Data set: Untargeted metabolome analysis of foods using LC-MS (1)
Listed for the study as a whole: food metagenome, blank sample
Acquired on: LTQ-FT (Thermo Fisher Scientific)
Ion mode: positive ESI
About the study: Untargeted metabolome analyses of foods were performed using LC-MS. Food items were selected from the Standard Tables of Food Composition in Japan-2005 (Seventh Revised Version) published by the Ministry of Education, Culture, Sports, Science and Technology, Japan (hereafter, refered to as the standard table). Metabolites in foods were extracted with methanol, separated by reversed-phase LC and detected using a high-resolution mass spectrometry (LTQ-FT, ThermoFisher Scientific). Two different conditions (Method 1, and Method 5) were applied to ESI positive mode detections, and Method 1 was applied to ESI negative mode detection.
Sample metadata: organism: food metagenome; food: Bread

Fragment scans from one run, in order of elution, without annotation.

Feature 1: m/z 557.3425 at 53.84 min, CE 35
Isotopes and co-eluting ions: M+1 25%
539.3582 / 100
540.4312 / 33
473.3881 / 31
503.3923 / 26
521.2822 / 17
474.4838 / 10
504.4848 / 9
522.3956 / 6

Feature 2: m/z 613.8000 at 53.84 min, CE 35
595.4278 / 100
596.3348 / 49
556.1396 / 44
288.1279 / 41
418.3226 / 36
521.1301 / 35
253.2645 / 31
417.3761 / 31
481.2303 / 28
571.3491 / 26
551.7890 / 25
584.2332 / 23
601.2311 / 23
416.0859 / 22
567.3394 / 21
467.5016 / 21
235.1584 / 19
433.6912 / 19

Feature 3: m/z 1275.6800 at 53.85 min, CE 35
1154.8512 / 100
1252.8656 / 83
1235.4089 / 75
963.6210 / 69
833.1902 / 68
959.1038 / 63
898.0621 / 44
1170.6609 / 28
700.1649 / 24
1200.8158 / 24
580.0867 / 22
502.4962 / 19
1230.1643 / 18

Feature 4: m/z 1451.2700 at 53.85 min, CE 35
1425.7784 / 100
1432.5255 / 14
1369.3950 / 13
1319.3632 / 9
1385.0850 / 8
1147.1626 / 5
1193.5259 / 4

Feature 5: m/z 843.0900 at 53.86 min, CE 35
829.2430 / 100
821.9476 / 35
588.5435 / 33
747.1920 / 28
798.5074 / 26
826.6575 / 22
825.8068 / 19
542.5469 / 18
427.1218 / 17
771.0482 / 15
804.3528 / 15
630.5881 / 15
681.7254 / 14
511.0505 / 14
769.5076 / 12
804.9822 / 12
374.2573 / 6
736.0369 / 5

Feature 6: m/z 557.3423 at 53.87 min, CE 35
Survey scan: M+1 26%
539.3747 / 100
540.3709 / 36
473.3784 / 29
503.3812 / 24
521.3428 / 17
474.4009 / 14
504.3931 / 11
522.3304 / 7

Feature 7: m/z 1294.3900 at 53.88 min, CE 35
1135.8485 / 100
1072.8716 / 46
1279.3333 / 40
1048.0664 / 40
1206.4670 / 40
868.0295 / 25
949.5050 / 25
1210.5510 / 24
874.8385 / 22
1058.1991 / 20
1258.0814 / 20
1098.1516 / 19
1032.6594 / 12
405.0500 / 11
1275.6396 / 10
1224.7876 / 10
1059.5541 / 9
546.8410 / 9

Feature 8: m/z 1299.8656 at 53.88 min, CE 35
1278.1425 / 100
1236.6587 / 47
1222.6206 / 32
1030.9331 / 27
1233.8920 / 18
847.6526 / 18
1151.4922 / 17
697.4855 / 13
1260.6812 / 13
736.1511 / 11
772.4861 / 9
1263.5156 / 8

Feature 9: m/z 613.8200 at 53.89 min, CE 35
595.4734 / 100
385.2407 / 88
523.2298 / 36
361.9253 / 34
569.4200 / 32
418.1514 / 29
358.1730 / 26
555.7155 / 26
417.2053 / 25
584.6227 / 23
353.2569 / 22
596.3579 / 20
547.0630 / 20
517.2936 / 19
554.9332 / 18
580.5510 / 17
499.2311 / 16
433.7209 / 14

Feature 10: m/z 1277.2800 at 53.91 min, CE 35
1259.7838 / 100
1249.8445 / 80
1064.8260 / 80
1253.7100 / 71
1205.9183 / 64
575.5834 / 36
1197.3590 / 29
825.6569 / 26
670.3612 / 18
1254.8433 / 16
503.4752 / 15
1115.7540 / 9

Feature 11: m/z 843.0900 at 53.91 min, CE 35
832.4648 / 100
826.3021 / 78
827.3703 / 55
815.7874 / 40
614.4057 / 34
818.3636 / 27
544.2664 / 25
824.8087 / 23
828.7480 / 23
814.4727 / 21
424.4683 / 19
704.0290 / 17
670.7240 / 16
791.2014 / 14
796.3159 / 14
528.2508 / 12
640.4113 / 12
705.1947 / 11

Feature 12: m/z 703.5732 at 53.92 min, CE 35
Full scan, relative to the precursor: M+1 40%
685.3448 / 100
680.5273 / 26
538.2936 / 16
679.4510 / 15
686.1919 / 13
692.4333 / 12
344.6674 / 12
649.2067 / 11
667.4827 / 10
663.9915 / 9
487.3948 / 8
517.4378 / 8
473.1348 / 7
621.0051 / 6
425.1609 / 6
541.9780 / 6
608.6553 / 6
439.3945 / 6

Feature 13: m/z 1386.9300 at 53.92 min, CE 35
741.6397 / 100
1362.2269 / 75
1340.3296 / 62
1294.3368 / 50
1316.7625 / 37
503.9803 / 33
1270.3658 / 27
1148.1033 / 18
1243.5753 / 18
1368.9019 / 15
661.1487 / 13
1343.1171 / 12
1218.5646 / 9
587.6372 / 8
1221.3069 / 7
785.3181 / 6
712.2092 / 6
867.0416 / 6

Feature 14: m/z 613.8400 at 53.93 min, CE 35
595.8284 / 100
604.3603 / 66
385.2441 / 60
319.7123 / 53
587.9617 / 51
601.3900 / 50
417.3134 / 46
453.3116 / 44
576.1452 / 43
595.2031 / 33
386.4739 / 30
544.8638 / 30
387.2908 / 29
577.7380 / 28
553.9483 / 24
314.2887 / 20
358.2725 / 20
298.8994 / 20

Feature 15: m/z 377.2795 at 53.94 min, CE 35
359.3092 / 100

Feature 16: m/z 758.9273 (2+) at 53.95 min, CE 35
1260.7583 / 100
959.4866 / 78
967.7935 / 50
872.7791 / 44
910.7651 / 42
966.2057 / 34
1044.6450 / 31
829.9405 / 31
540.8740 / 28
803.4020 / 27
638.8426 / 25
876.3339 / 23
721.2131 / 21
343.2877 / 19
950.6695 / 19
627.3220 / 19
405.5895 / 18
281.3082 / 16

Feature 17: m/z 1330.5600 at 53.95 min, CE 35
1313.7715 / 100
1312.2574 / 87
1314.5972 / 70
1215.0841 / 45
564.3411 / 37
1198.5417 / 32
994.4567 / 22
1186.1552 / 22
1120.9946 / 20
648.8943 / 14
961.4703 / 10

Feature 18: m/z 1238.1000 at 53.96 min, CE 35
1222.6094 / 100
1211.8783 / 78
975.5432 / 52
1209.6594 / 43
378.1326 / 40
1205.8765 / 39
1164.2869 / 29
622.3633 / 22
1126.4214 / 21
813.2451 / 18
1219.6274 / 9
764.4440 / 9
1076.2649 / 8

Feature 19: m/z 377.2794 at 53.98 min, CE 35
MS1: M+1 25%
359.2664 / 100
342.2962 / 4

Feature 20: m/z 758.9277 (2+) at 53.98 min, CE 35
1260.7408 / 100
257.2767 / 22
714.6876 / 20
967.7214 / 19
813.6486 / 18
558.4108 / 16
721.9597 / 15
959.3708 / 14
746.1430 / 14
978.7104 / 13
437.0862 / 12
802.0185 / 12
607.3770 / 9
810.6124 / 8
720.0721 / 8
824.4000 / 7
639.3802 / 7
1080.4333 / 7

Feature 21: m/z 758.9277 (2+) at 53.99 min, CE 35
1260.8071 / 100
967.7329 / 44
550.0927 / 38
714.5668 / 29
744.4467 / 24
1261.9745 / 17
959.5931 / 16
639.8461 / 16
558.2500 / 13
803.4056 / 12
723.3627 / 11
729.0582 / 9
910.6638 / 8
630.6158 / 8
447.5839 / 8
738.5573 / 8
750.4572 / 7
607.3228 / 7

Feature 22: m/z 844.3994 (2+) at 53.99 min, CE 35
826.9568 / 100
828.4780 / 29
943.0459 / 26
1140.5288 / 20
920.6298 / 19
758.2948 / 18
714.6855 / 17
991.3874 / 17
817.3557 / 17
1032.1083 / 14
802.8205 / 13
897.0852 / 12
1130.3240 / 12
769.1727 / 12
762.3678 / 12
604.2504 / 12
440.3923 / 11
671.3877 / 10

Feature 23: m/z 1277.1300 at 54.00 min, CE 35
1258.5828 / 100
622.5016 / 90
1045.0869 / 83
1259.2766 / 64
1257.4558 / 64
776.0669 / 58
951.6112 / 53
872.6437 / 50
410.1240 / 29
1240.4785 / 22
899.6560 / 22
1201.2952 / 22
501.4802 / 15
945.2023 / 11

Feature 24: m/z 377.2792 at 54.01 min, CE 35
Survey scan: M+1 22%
359.2978 / 100

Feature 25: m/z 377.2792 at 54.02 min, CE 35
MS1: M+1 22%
360.3043 / 100
359.2778 / 64

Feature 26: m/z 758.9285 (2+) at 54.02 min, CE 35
1260.6796 / 100
943.2783 / 43
728.7056 / 40
550.3431 / 36
730.0224 / 33
967.6905 / 29
740.3412 / 29
714.6975 / 26
558.2482 / 26
951.4268 / 23
959.5743 / 22
799.8039 / 21
1080.7419 / 21
750.4896 / 21
437.3002 / 20
876.8944 / 17
868.8082 / 16
706.3585 / 15

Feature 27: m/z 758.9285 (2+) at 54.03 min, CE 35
1260.8253 / 100
967.6666 / 47
540.9047 / 34
550.2682 / 23
910.6147 / 19
558.4399 / 17
959.3481 / 17
735.1368 / 16
728.0778 / 15
738.8976 / 13
746.1453 / 12
845.5308 / 12
437.1260 / 11
833.3515 / 11
959.9568 / 11
1080.9590 / 10
257.1537 / 9
722.0161 / 9

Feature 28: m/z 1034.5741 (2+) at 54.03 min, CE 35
1879.2721 / 100
1964.5590 / 23
1982.1532 / 13
1999.9757 / 9
1916.4357 / 6
1881.4172 / 5
1874.5035 / 5
1872.4578 / 4

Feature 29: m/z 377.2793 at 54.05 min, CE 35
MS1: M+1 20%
359.3435 / 100
360.3003 / 88

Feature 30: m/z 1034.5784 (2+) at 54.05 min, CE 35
1962.8375 / 100
1921.2797 / 57
1847.6542 / 24
1980.7076 / 21
1954.6433 / 19
1976.3400 / 16
1991.8226 / 15
1960.4393 / 14
1889.1628 / 12
698.4530 / 9
1987.8087 / 9
1946.1609 / 9
1908.9386 / 8
1903.2216 / 8
1978.1149 / 8
1370.6447 / 8
1983.1556 / 7
1984.2697 / 7
